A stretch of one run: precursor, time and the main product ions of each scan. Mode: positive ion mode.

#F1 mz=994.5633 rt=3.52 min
ms2 = [(340.1658,3),(453.1839,3),(582.6336,3),(615.1880,3),(644.0041,5),(671.3184,7),(684.2924,3),(768.3765,100),(769.3794,33),(770.3826,14),(771.3821,4)]

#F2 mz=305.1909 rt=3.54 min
ms2 = [(96.0791,4),(108.0787,3),(110.0955,5),(120.0803,31),(121.0887,30),(126.0890,5),(129.0672,3),(134.0943,3),(136.1126,5),(138.0910,24),(140.0206,4),(162.0931,4),(180.1016,100),(181.1069,7)]

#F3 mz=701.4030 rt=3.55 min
ms2 = [(86.0959,79),(165.0537,39),(180.1049,44),(182.0824,66),(198.0927,40),(225.1373,40),(234.1227,100),(295.1547,41),(305.1840,40),(410.2027,53),(446.1611,54),(525.2312,41),(596.2600,37),(643.9985,51)]

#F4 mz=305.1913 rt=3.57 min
ms2 = [(83.0849,6),(110.0957,5),(120.0792,21),(121.0888,25),(122.0898,3),(126.0896,5),(134.0954,7),(135.1035,3),(136.1112,9),(138.0907,20),(162.0897,10),(166.0854,3),(180.1016,100),(181.1066,12)]

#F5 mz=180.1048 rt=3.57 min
ms2 = [(65.0370,9),(79.0537,9),(92.0490,7),(94.0646,8),(96.0445,8),(106.0642,50),(107.0725,11),(118.9281,6),(120.0810,100),(121.0862,28),(158.9692,6)]

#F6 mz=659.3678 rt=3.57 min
ms2 = [(72.0814,10),(229.1542,100),(230.1587,11),(246.1080,9),(305.1451,13),(315.1283,15),(333.1408,50),(376.2190,17),(493.2888,16),(493.7896,31),(494.2978,10),(545.2823,16),(618.2894,9),(650.3526,12)]

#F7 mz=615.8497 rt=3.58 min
ms2 = [(131.0806,6),(159.0782,13),(171.1110,6),(185.1299,6),(229.1549,100),(246.1087,16),(376.2251,9),(427.7424,6),(493.2902,34),(493.7928,18),(528.3033,11),(537.3054,9),(613.2319,6),(614.2646,10)]

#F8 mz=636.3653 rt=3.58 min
ms2 = [(86.0957,9),(185.1642,19),(213.1601,17),(227.1029,11),(338.1800,9),(355.1667,13),(424.2586,10),(425.2697,29),(426.2749,9),(530.2764,100),(530.7864,29),(531.2720,13),(531.7785,15),(633.3501,9)]

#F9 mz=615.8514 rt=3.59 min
ms2 = [(131.0831,9),(157.1353,10),(159.0750,11),(229.1537,100),(230.1566,10),(487.1247,8),(493.2860,26),(493.7901,22),(528.3004,16),(530.5912,8),(536.8000,10),(559.3281,9),(613.2787,19),(614.3186,12)]

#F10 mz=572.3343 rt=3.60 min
ms2 = [(101.0703,10),(120.0809,23),(183.1161,8),(211.1072,12),(235.1154,8),(237.1235,37),(265.1166,10),(311.1776,7),(339.1664,100),(340.1678,19),(424.2553,7),(452.2489,28),(570.2919,7),(570.3445,7)]

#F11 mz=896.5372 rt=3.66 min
ms2 = [(187.1098,8),(356.1869,12),(370.2011,10),(467.2347,17),(469.2696,8),(565.3243,8),(580.3111,23),(597.3341,47),(682.4233,11),(693.3940,39),(694.3956,25),(710.4178,100),(711.4219,25),(712.4248,17)]

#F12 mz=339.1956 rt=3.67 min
ms2 = [(83.0850,6),(96.0791,4),(110.0961,4),(124.0742,6),(125.0818,4),(136.0757,99),(164.0702,100),(165.0692,7),(182.0809,11),(183.0823,8),(195.1198,4),(207.1248,4),(222.1246,4),(257.1307,4)]

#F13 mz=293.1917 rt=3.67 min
ms2 = [(86.0947,12),(103.0539,19),(104.0570,6),(105.0695,5),(120.0801,100),(121.0847,14),(124.0801,5),(134.0641,6),(162.1272,6),(168.1061,4),(176.0707,4),(217.0881,5),(218.0930,7),(274.1316,5)]

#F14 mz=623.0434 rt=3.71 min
ms2 = [(331.9564,10),(333.9485,5),(351.9568,5),(393.9687,20),(413.9781,11),(415.9732,14),(455.9891,13),(457.9866,5),(475.9942,18),(477.9908,33),(540.0076,100),(541.0099,14),(558.0164,28),(559.0245,5)]

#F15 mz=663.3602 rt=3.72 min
ms2 = [(136.0751,7),(159.0920,5),(171.1494,12),(180.1007,7),(199.1437,11),(200.1498,4),(261.1229,5),(302.1500,100),(303.1522,15),(345.1777,4),(465.2155,19),(466.2193,5),(520.1700,3),(661.2346,4)]

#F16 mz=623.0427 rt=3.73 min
ms2 = [(289.9445,10),(331.9535,11),(351.9626,7),(353.9552,6),(393.9715,18),(413.9768,14),(415.9730,16),(455.9876,23),(457.9777,6),(475.9938,24),(477.9885,42),(540.0063,100),(541.0064,11),(558.0186,29)]

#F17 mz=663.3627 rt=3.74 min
ms2 = [(70.0645,20),(86.0983,11),(136.0733,14),(171.1500,20),(180.1018,13),(199.1447,9),(205.0982,14),(214.1203,8),(215.1406,7),(233.1248,8),(302.1479,100),(303.1581,22),(465.2191,14),(622.0228,8)]

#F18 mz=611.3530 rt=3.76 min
ms2 = [(180.1018,23),(343.1656,100),(344.1726,78),(345.1851,32),(346.1811,16),(468.2495,18),(470.2653,51),(471.2685,16),(484.2467,13),(486.2611,47),(487.2606,28),(565.3065,10),(591.3141,17),(609.3280,29)]

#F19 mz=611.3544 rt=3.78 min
ms2 = [(84.0800,7),(86.0954,8),(120.0811,36),(237.1257,8),(343.1667,21),(344.1685,16),(345.1793,67),(346.1862,12),(470.2656,100),(471.2658,38),(484.2252,7),(486.2625,56),(487.2632,15),(609.3221,10)]

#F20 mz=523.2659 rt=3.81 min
ms2 = [(86.0953,19),(120.0790,17),(147.1115,7),(159.1137,9),(166.0873,8),(180.0500,6),(180.1004,100),(244.1340,8),(272.1380,7),(300.1444,7),(304.1721,9),(325.1363,7),(417.1684,7),(504.3523,6)]

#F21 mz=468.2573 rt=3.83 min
ms2 = [(110.0717,8),(120.0819,5),(180.1022,10),(222.1213,5),(271.1548,5),(285.1605,22),(286.1640,11),(325.1499,6),(333.0804,5),(343.1672,18),(344.1724,100),(345.1749,20),(346.1812,11),(448.2669,5)]

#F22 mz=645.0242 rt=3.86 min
ms2 = [(215.1332,100),(268.1271,46),(287.1830,49),(291.1754,47),(303.1724,93),(332.1983,85),(333.0575,88),(431.2633,56),(472.0723,57),(594.3317,46),(607.0012,50),(625.3347,68),(642.2648,62),(643.1932,46)]

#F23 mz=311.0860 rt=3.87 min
ms2 = [(65.0385,7),(92.0492,44),(108.0440,72),(109.0467,5),(127.0495,6),(141.0532,11),(154.0606,17),(155.0675,6),(156.0107,20),(156.0764,100),(157.0788,6),(173.0583,13),(218.0229,5),(245.1038,6)]

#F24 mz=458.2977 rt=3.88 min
ms2 = [(86.0959,7),(120.0775,7),(136.0779,7),(159.1461,6),(180.1020,29),(181.1067,9),(267.1258,6),(378.2397,6),(385.0477,6),(396.2885,15),(414.2989,100),(415.3015,45),(416.3033,9),(456.2655,6)]

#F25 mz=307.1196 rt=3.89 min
ms2 = [(65.0391,6),(80.0494,6),(92.0491,43),(108.0437,71),(127.0490,7),(141.0534,12),(154.0609,20),(155.0685,5),(156.0111,17),(156.0765,100),(173.0578,15),(218.0221,5),(230.0802,5),(245.1029,6)]

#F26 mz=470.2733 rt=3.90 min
ms2 = [(83.0851,7),(110.0707,20),(126.0913,9),(140.0144,4),(152.0690,6),(156.0764,30),(166.0865,18),(180.1015,14),(285.1591,10),(344.1739,11),(345.1804,100),(346.1833,25),(347.1873,5),(468.3073,10)]

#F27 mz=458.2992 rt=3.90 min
ms2 = [(86.0947,8),(98.0973,7),(124.0764,5),(130.0512,7),(180.1026,12),(186.0890,5),(200.1400,6),(250.0997,5),(281.0999,5),(324.1136,6),(413.2772,7),(414.2983,100),(415.3041,36),(416.3012,6)]

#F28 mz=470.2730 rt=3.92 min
ms2 = [(83.0839,12),(110.0711,38),(126.0913,14),(140.0174,13),(152.0695,20),(156.0762,49),(166.0856,26),(178.0870,12),(180.1004,11),(285.1627,10),(287.0551,36),(344.1729,24),(345.1808,100),(346.1830,32)]

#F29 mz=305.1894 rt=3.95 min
ms2 = [(79.0560,14),(105.0693,13),(107.0485,100),(120.0799,17),(121.0883,14),(131.0471,7),(133.0644,24),(138.0921,11),(144.0562,10),(145.0633,12),(147.0798,20),(159.0804,20),(160.0853,10),(180.1014,41)]

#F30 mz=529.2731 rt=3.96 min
ms2 = [(86.0961,3),(120.0776,3),(126.0931,3),(162.0843,3),(180.1002,5),(181.1088,3),(224.0787,15),(239.1031,100),(240.1080,11),(341.1121,3),(370.1714,4),(386.1731,14),(387.1758,5),(527.2148,3)]

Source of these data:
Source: Homo sapiens
Instrument: maXis
Study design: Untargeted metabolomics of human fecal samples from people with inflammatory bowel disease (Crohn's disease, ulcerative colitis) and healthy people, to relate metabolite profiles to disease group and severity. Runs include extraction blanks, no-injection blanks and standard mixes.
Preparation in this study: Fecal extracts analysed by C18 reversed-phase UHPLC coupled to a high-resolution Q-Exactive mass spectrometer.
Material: feces
Clinical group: Crohn's disease
Project: IBD Severity Part 2 Human Samples
